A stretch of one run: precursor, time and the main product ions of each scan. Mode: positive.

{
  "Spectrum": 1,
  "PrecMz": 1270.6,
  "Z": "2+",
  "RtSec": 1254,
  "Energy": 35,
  "x": [592.0,754.2,1030.2,1048.2,1090.2,1108.2,1210.3,1211.3],
  "RelativeIntensity": [3.1,2.4,3.1,2.4,4.3,4.2,100.0,10.3]
}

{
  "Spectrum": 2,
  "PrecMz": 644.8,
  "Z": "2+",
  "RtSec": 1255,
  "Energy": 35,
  "x": [294.7,324.6,436.6,455.7,456.5,457.4,553.9,592.1,593.1,604.4,634.7,635.6,652.1,653.2,814.1,815.1,816.2,1270.3],
  "RelativeIntensity": [16.3,5.6,11.1,2.8,20.1,4.8,8.5,12.6,5.9,6.6,4.1,3.0,4.4,3.1,98.8,100.0,2.5,3.7]
}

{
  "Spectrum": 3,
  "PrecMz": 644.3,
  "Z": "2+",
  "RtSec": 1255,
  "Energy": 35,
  "x": [294.7,324.7,411.9,456.2,553.9,568.8,592.1,634.7,652.1,814.1,815.2],
  "RelativeIntensity": [10.4,4.0,2.2,14.4,3.0,2.9,9.0,3.9,4.4,100.0,22.6]
}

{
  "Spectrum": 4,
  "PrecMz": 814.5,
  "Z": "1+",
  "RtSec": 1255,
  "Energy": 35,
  "x": [574.1,634.0,652.1,754.2,755.2,814.1],
  "RelativeIntensity": [3.3,7.3,4.0,100.0,17.8,14.2]
}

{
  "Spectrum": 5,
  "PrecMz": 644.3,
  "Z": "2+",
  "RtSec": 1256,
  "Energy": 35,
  "x": [294.6,324.7,436.6,456.5,457.5,553.6,554.4,592.1,593.2,618.3,634.9,652.0,653.1,754.2,814.0,815.0,816.2,1270.3],
  "RelativeIntensity": [14.2,3.7,13.0,21.0,6.8,5.2,4.6,13.1,6.0,3.4,3.2,2.8,3.8,2.8,100.0,88.3,3.4,4.2]
}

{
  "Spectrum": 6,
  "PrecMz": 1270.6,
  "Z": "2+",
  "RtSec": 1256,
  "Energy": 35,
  "x": [592.1,754.2,1030.1,1048.3,1090.1,1108.2,1210.3,1211.3],
  "RelativeIntensity": [3.1,2.8,2.9,3.2,4.6,4.0,100.0,10.0]
}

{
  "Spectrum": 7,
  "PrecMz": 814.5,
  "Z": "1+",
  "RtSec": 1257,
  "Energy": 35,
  "x": [574.1,634.0,652.1,754.1,755.2,814.1],
  "RelativeIntensity": [3.3,7.8,3.8,100.0,19.9,13.2]
}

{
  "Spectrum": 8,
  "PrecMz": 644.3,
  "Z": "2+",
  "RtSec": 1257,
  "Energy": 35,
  "x": [294.7,324.8,455.9,456.5,553.8,592.1,652.1,814.1,815.1],
  "RelativeIntensity": [11.7,4.3,2.7,17.7,3.2,7.9,3.8,100.0,19.7]
}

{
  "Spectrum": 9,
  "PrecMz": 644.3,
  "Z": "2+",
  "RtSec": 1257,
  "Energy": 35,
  "x": [294.6,324.6,382.3,436.5,456.3,457.4,473.1,488.1,553.3,554.2,592.1,593.0,644.1,652.1,653.1,814.1,815.1,1270.2],
  "RelativeIntensity": [12.4,4.9,2.4,9.9,19.8,5.2,2.5,2.6,2.9,6.1,11.0,6.2,2.7,2.8,3.5,100.0,90.9,4.2]
}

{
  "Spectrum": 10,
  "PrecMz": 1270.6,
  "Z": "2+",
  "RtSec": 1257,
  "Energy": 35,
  "x": [592.1,754.2,814.2,1030.2,1048.2,1090.1,1108.2,1210.2,1211.3],
  "RelativeIntensity": [2.9,2.4,2.0,3.4,2.5,4.7,3.7,100.0,8.8]
}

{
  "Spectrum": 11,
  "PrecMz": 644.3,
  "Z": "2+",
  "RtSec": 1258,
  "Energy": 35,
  "x": [294.6,324.6,455.8,456.5,486.4,553.7,592.1,593.1,634.9,652.1,814.1,815.2],
  "RelativeIntensity": [14.9,5.4,4.2,16.8,2.5,7.9,13.5,2.7,3.3,4.6,100.0,27.5]
}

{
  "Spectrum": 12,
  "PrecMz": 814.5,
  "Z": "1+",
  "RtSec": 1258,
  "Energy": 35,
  "x": [574.1,634.0,652.1,754.1,755.1,814.1],
  "RelativeIntensity": [3.8,7.4,3.3,100.0,16.6,15.4]
}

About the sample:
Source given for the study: Solanum lycopersicum
Acquired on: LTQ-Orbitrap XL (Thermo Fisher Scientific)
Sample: cultivar: Micro-Tom; dev stage: stage 2 fruit; tissue: fruit; ecotype: Micro-Tom; organism: Solanum lycopersicum
Study: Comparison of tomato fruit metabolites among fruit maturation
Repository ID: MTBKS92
